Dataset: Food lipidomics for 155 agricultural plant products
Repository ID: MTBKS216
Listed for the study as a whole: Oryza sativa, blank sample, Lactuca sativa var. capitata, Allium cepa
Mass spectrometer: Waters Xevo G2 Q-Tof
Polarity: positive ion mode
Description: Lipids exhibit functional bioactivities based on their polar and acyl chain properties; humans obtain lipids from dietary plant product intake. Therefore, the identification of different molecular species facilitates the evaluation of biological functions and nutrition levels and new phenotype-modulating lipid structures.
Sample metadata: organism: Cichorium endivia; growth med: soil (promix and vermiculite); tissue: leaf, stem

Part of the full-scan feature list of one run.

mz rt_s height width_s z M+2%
171.149 75 5.0e2 3 - -
353.270 75 8.6e2 3 - -
171.143 75 3.9e2 5 - -
299.223 76 6.8e2 4 - -
111.094 76 3.0e2 3 - -
267.170 77 4.9e2 5 - -
383.263 77 4.6e2 5 - -
266.150 77 4.0e2 3 - -
695.400 78 1.3e3 3 - -
265.142 78 1.2e3 7 1 -
317.290 78 8.8e2 2 - -
147.929 78 5.5e2 3 - -
118.083 78 3.8e2 4 - -
383.242 78 3.7e2 5 - -
251.131 78 3.0e2 5 - -
167.036 79 7.4e2 6 - -
191.072 79 6.1e2 3 - -
364.323 79 5.6e2 3 - -
301.142 79 5.6e2 3 - -
353.269 81 1.1e3 6 - -
149.932 81 8.8e2 6 - -
190.957 81 6.4e2 8 - -
696.387 81 3.2e2 7 - -
335.256 81 3.5e2 7 - -
519.329 81 3.5e2 2 1 -
170.132 82 4.3e2 3 - -
144.986 82 3.9e2 4 - -
169.137 82 3.3e2 2 - -
241.207 82 3.0e2 2 - -
118.088 83 4.5e2 6 - -
700.372 83 3.0e2 1 - -
144.983 83 5.3e2 5 - -
618.423 83 3.8e2 4 - -
313.242 85 9.1e2 5 1 -
199.173 85 3.9e2 3 - -
311.252 85 3.0e2 1 - -
602.417 85 3.8e2 2 - -
295.221 86 5.6e2 2 - -
277.209 86 5.0e2 2 - -
197.000 86 3.2e2 2 - -
999.816 86 4.8e2 2 - -
600.414 86 1.3e3 9 - -
750.394 86 3.8e2 2 - -
601.420 86 1.0e3 5 - -
643.235 86 3.1e2 2 - -
190.957 87 7.7e2 2 - -
170.129 87 4.7e2 5 - -
601.435 87 9.3e2 3 - -
185.115 87 5.1e2 1 - -
762.384 87 4.4e2 3 - -
300.289 87 3.0e2 2 - -
313.236 87 9.6e2 5 - -
277.217 87 5.3e2 7 - -
155.976 87 3.7e2 2 - -
147.928 87 3.3e2 10 - -
244.220 88 3.5e2 4 - -
355.286 88 4.7e2 3 - -
573.361 88 4.4e2 3 - -
146.982 88 3.0e2 5 - -
221.155 89 5.4e2 7 - -
410.264 89 4.1e2 5 - -
348.294 89 3.8e2 3 - -
262.224 90 8.3e2 4 - -
209.156 90 3.6e2 4 - -
621.221 90 3.3e2 12 - -
574.396 91 8.9e2 8 - -
188.959 91 8.6e2 11 - -
383.258 91 4.0e2 4 - -
279.235 91 3.5e2 10 - -
648.431 91 3.1e2 6 - -
602.390 92 4.4e2 11 - -
633.406 92 3.4e2 5 - -
144.981 92 5.7e2 13 - -
147.933 94 7.5e2 16 - -
118.088 94 4.6e2 8 - -
243.212 95 1.4e3 9 - -
574.389 95 9.9e2 6 - -
387.196 95 8.2e2 4 - -
547.374 95 5.8e2 11 - -
793.436 95 4.9e2 7 - -
621.201 95 4.0e2 6 - -
401.217 96 1.4e3 7 - -
573.371 96 1.1e3 7 - -
190.958 96 5.2e2 9 - -
793.421 96 4.5e2 6 - -
620.404 96 4.0e2 5 - -
337.272 96 3.5e2 6 - -
149.932 97 6.6e2 8 - -
199.172 97 3.4e2 6 - -
546.358 98 1.2e3 2 - -
301.216 98 4.3e2 2 - -
403.233 98 1.1e3 4 - -
393.294 98 3.1e2 4 - -
169.129 98 2.9e2 5 - -
329.165 99 5.2e2 2 - -
478.283 99 6.1e2 1 1 -
188.961 99 6.0e2 1 - -
766.398 99 5.1e2 3 - -
769.358 99 7.4e2 2 - -
399.201 99 7.3e2 4 - -
409.282 99 5.0e2 1 - -
352.314 99 3.4e2 5 - -
181.120 99 3.2e2 4 - -
777.411 100 7.1e2 4 - -
902.523 100 3.9e2 4 - -
601.410 100 8.8e2 2 - -
585.405 100 4.2e2 2 - -
600.414 100 3.8e2 4 - -
781.354 100 3.8e2 6 - -
410.272 101 6.7e2 2 - -
188.957 101 6.2e2 3 - -
776.418 101 5.4e2 2 - -
287.224 101 3.5e2 1 - -
904.506 101 3.5e2 3 - -
171.150 101 3.4e2 4 - -
272.262 101 5.3e2 3 - -
415.223 101 3.7e2 2 - -
601.425 101 1.2e3 7 - -
805.423 101 4.1e2 3 - -
620.421 101 4.0e2 2 - -
399.206 102 5.2e2 2 - -
139.040 102 6.4e2 1 - -
326.378 102 6.7e2 1 - -
302.293 102 5.8e2 2 - -
408.263 102 4.7e2 2 - -
674.443 102 3.2e2 2 - -
615.423 103 3.4e2 2 - -
602.429 103 7.6e2 3 - -
181.124 103 4.5e2 3 - -
199.169 103 4.4e2 7 - -
776.408 103 3.8e2 1 - -
615.416 103 3.2e2 7 - -
410.285 103 4.3e2 2 - -
633.423 103 4.2e2 2 - -
783.381 103 3.7e2 2 - -
838.531 103 3.7e2 3 - -
391.265 103 3.2e2 2 - -
521.347 103 9.7e2 2 - -
601.436 103 8.6e2 2 - -
478.297 104 8.6e2 3 - -
147.931 104 7.7e2 1 - -
599.414 104 7.1e2 3 - -
617.429 104 4.5e2 3 - -
620.432 104 4.5e2 3 - -
600.430 104 5.5e2 2 - -
118.083 104 5.8e2 3 - -
188.964 104 4.5e2 2 - -
348.295 104 3.7e2 3 - -
634.433 104 3.5e2 2 - -
616.408 105 6.3e2 7 - -
301.218 105 3.3e2 2 - -
585.425 105 8.0e2 7 - -
313.236 105 3.6e2 2 - -
619.429 106 1.1e3 1 - -
118.088 106 6.3e2 2 - -
807.452 106 5.4e2 5 - -
207.161 106 4.4e2 3 - -
228.238 106 4.1e2 2 - -
274.161 106 7.3e2 3 - -
367.266 106 6.9e2 3 1 -
781.438 106 4.6e2 1 - -
840.549 106 4.4e2 6 - -
149.925 106 4.0e2 3 - -
402.221 106 8.6e2 4 - -
792.456 106 8.0e2 2 - -
539.312 106 7.7e2 3 1 -
190.958 106 7.6e2 9 - -
856.541 106 4.7e2 3 - -
848.497 106 4.6e2 4 - -
548.375 106 4.1e2 4 - -
819.452 106 3.2e2 3 - -
792.429 107 5.9e2 2 - -
836.460 107 4.6e2 4 - -
175.075 107 3.6e2 2 - -
489.317 107 5.3e2 2 - -
367.258 107 5.1e2 4 - -
599.404 107 4.1e2 2 - -
620.403 108 1.1e3 3 - -
534.366 108 8.7e2 3 - -
518.342 108 1.4e3 2 - -
532.358 108 1.0e3 5 1 -
547.355 108 9.0e2 5 - -
506.337 108 6.3e2 4 - -
633.405 108 5.1e2 3 - -
535.360 108 4.8e2 3 - -
560.347 108 4.0e2 2 - -
806.441 108 3.9e2 4 - -
742.473 109 1.2e3 2 - -
574.363 109 5.7e2 4 - -
583.412 109 1.1e3 7 - -
819.463 109 5.0e2 3 - -
743.465 110 5.6e2 4 - -
190.947 110 4.4e2 3 - -
313.233 110 3.6e2 3 - -
620.423 110 3.4e2 2 - -
634.420 110 3.2e2 2 - -
398.285 110 1.1e3 4 1 -
808.461 110 9.0e2 2 - -
747.419 110 6.4e2 2 - -
229.239 110 5.2e2 3 - -
848.482 110 4.5e2 2 - -
996.069 110 6.9e2 2 - -
677.381 110 5.9e2 3 - -
784.377 110 1.1e3 5 - -
996.030 110 3.4e2 1 - -
740.441 111 1.2e3 2 - -
995.809 111 1.0e3 2 2 -
995.553 111 7.3e2 6 - -
331.287 111 4.6e2 2 - -
856.552 111 3.9e2 2 - -
1327.759 111 3.5e2 3 - -
849.489 111 3.2e2 3 - -
600.398 111 5.6e2 2 - -
673.416 111 5.1e2 2 - -
758.467 111 6.6e2 5 - -
129.102 111 4.1e2 2 - -
149.024 111 3.7e2 9 - -
955.791 111 2.9e2 2 - -
820.460 111 1.2e3 3 - -
543.370 111 4.0e2 3 - -
331.283 111 3.2e2 2 - -
350.308 111 2.9e2 2 - -
619.427 112 8.0e2 2 - -
908.519 112 3.3e2 4 - -
956.306 112 3.1e2 4 - -
819.448 112 8.5e2 4 - -
616.409 112 6.3e2 4 - -
357.296 112 3.8e2 2 - -
702.432 112 3.8e2 5 - -
747.433 112 3.4e2 3 - -
806.447 112 3.0e2 3 - -
792.435 113 8.7e2 3 - -
279.158 113 4.5e2 2 - -
181.125 113 3.1e2 4 - -
534.367 113 1.5e3 1 1 -
619.439 113 6.7e2 2 - -
337.271 113 5.8e2 4 - -
620.449 113 5.0e2 2 - -
356.300 113 4.5e2 2 - -
799.349 113 3.5e2 3 - -
615.233 113 3.3e2 4 - -
584.403 113 5.0e2 1 - -
263.234 113 4.5e2 3 - -
363.311 113 3.0e2 3 - -
745.407 114 1.2e3 3 1 -
539.316 114 8.7e2 3 - -
171.140 114 4.1e2 4 - -
956.059 114 3.8e2 5 - -
170.129 114 4.4e2 10 - -
149.930 114 8.0e2 15 - -
616.400 114 7.2e2 1 - -
615.402 114 6.8e2 5 - -
118.086 114 4.0e2 10 - -
522.349 114 1.5e3 2 - -
633.417 114 4.5e2 3 - -
344.313 114 3.2e2 5 - -
147.929 115 7.8e2 5 - -
188.959 115 6.5e2 9 - -
775.503 115 5.0e2 2 - -
147.933 115 9.5e2 6 - -
586.434 115 3.1e2 5 - -
1000.583 115 3.1e2 3 - -
856.543 115 4.0e2 4 1 -
144.982 116 3.5e2 3 - -
522.355 116 1.4e3 5 1 -
454.291 116 1.0e3 4 1 -
584.420 116 5.3e2 2 - -
336.323 116 4.8e2 3 - -
617.415 116 4.6e2 10 - -
850.459 116 3.0e2 4 - -
243.207 117 5.3e2 7 - -
309.229 117 2.9e2 3 - -
676.452 117 7.9e2 3 - -
991.567 117 7.6e2 2 2 -
428.337 117 3.6e2 3 - -
794.453 118 1.4e3 8 1 -
991.815 118 8.1e2 5 - -
850.506 118 5.0e2 6 - -
298.215 118 4.9e2 4 - -
745.410 118 4.7e2 4 - -
794.439 118 8.8e2 5 - -
335.255 118 8.2e2 8 - -
823.475 118 8.2e2 6 - -
274.160 118 6.1e2 4 - -
1334.092 119 1.3e3 4 - -
376.263 119 8.9e2 6 - -
1004.310 119 8.7e2 4 - -
808.470 119 8.5e2 7 1 25
211.098 119 8.3e2 6 - -
190.958 119 6.1e2 13 - -
801.361 119 5.8e2 7 - -
1544.840 119 4.9e2 3 - -
1337.096 121 9.2e2 5 1 -
602.425 122 1.1e3 8 - -
691.407 123 1.1e3 5 - -
793.438 123 5.8e2 5 - -
171.151 123 3.8e2 3 - -
617.423 123 6.8e2 3 - -
646.465 123 3.6e2 8 - -
301.288 123 3.5e2 3 - -
838.542 123 3.2e2 10 - -
692.420 124 8.4e2 2 - -
633.403 124 3.6e2 3 - -
489.357 124 3.4e2 2 - -
674.442 124 1.3e3 6 1 -
894.483 124 7.9e2 4 - -
999.299 124 6.7e2 2 - -
701.454 124 4.5e2 6 - -
893.506 124 1.3e3 2 - -
584.419 124 4.2e2 1 - -
742.475 124 3.6e2 13 - -
616.415 124 3.0e2 3 - -
331.282 125 9.1e2 4 - -
812.501 125 7.7e2 3 - -
797.378 125 6.4e2 2 - -
300.290 125 5.0e2 3 - -
646.475 125 4.4e2 1 - -
149.934 125 4.3e2 7 - -
698.449 125 3.8e2 2 - -
688.464 125 3.5e2 6 - -
583.402 125 9.8e2 4 - -
754.481 125 6.9e2 4 1 -
585.423 125 5.5e2 1 - -
529.400 125 5.0e2 1 - -
856.565 125 4.1e2 3 - -
427.231 125 9.8e2 4 - -
188.957 125 6.6e2 6 - -
799.502 125 5.3e2 2 - -
175.147 125 3.4e2 2 - -
285.224 126 1.2e3 3 - -
646.444 126 3.9e2 3 - -
600.397 126 3.6e2 3 - -
228.198 126 1.2e3 5 - -
613.217 126 6.6e2 2 - -
841.551 126 6.0e2 3 - -
170.134 126 4.6e2 11 - -
690.503 126 3.7e2 14 - -
1138.290 126 3.7e2 4 - -
998.817 127 1.2e3 4 - -
770.466 127 9.9e2 4 - -
798.486 127 8.6e2 5 - -
718.466 127 3.2e2 3 - -
617.405 127 3.1e2 4 - -
701.464 128 3.9e2 8 - -
609.454 128 9.2e2 4 - -
827.499 128 9.0e2 6 - -
147.934 128 7.1e2 5 - -
190.962 128 6.0e2 7 - -
789.531 128 5.8e2 6 - -
335.301 128 4.6e2 3 - -
788.517 129 1.5e3 6 - -
620.430 129 1.4e3 6 - -
629.260 129 1.2e3 4 1 -
583.422 129 9.0e2 7 - -
772.502 129 8.6e2 4 - -
265.262 129 8.0e2 2 - -
934.575 129 6.0e2 5 - -
615.403 129 4.8e2 4 - -
771.519 129 3.6e2 5 - -
624.417 129 3.3e2 4 - -
840.545 130 1.4e3 10 - -
856.540 130 1.2e3 6 1 -
429.250 130 1.1e3 2 - -
628.256 130 9.6e2 6 - -
410.377 130 6.2e2 5 - -
845.499 130 6.1e2 8 - -
822.542 130 6.0e2 5 1 72
588.361 130 5.8e2 4 - -
629.248 130 5.7e2 6 - -
625.446 130 5.7e2 4 - -
393.277 130 5.2e2 6 - -
658.398 130 5.1e2 5 - -
799.402 130 5.0e2 4 - -
569.383 131 1.3e3 3 - -
700.461 131 8.8e2 6 - -
839.551 131 7.3e2 4 - -
700.452 131 8.3e2 7 - -
297.317 131 4.8e2 4 - -
357.298 131 4.1e2 8 - -
856.514 131 4.0e2 10 - -
335.291 131 3.2e2 4 - -
633.422 132 1.0e3 8 - -
633.412 132 9.1e2 15 1 -
872.531 132 6.2e2 8 1 -
707.437 132 3.5e2 6 - -
713.480 132 3.4e2 7 - -
803.530 132 3.4e2 6 - -
799.430 132 3.1e2 3 - -
758.496 133 6.6e2 5 - -
660.450 133 2.9e2 7 - -
704.485 134 1.3e3 6 - -
149.930 134 7.0e2 7 - -
585.424 135 5.4e2 5 - -
281.252 135 4.4e2 7 - -
660.480 135 4.3e2 4 - -
181.123 135 3.3e2 10 - -
378.265 136 7.9e2 5 - -
144.983 136 3.5e2 9 - -
300.291 136 1.0e3 5 - -
246.231 136 8.9e2 2 - -
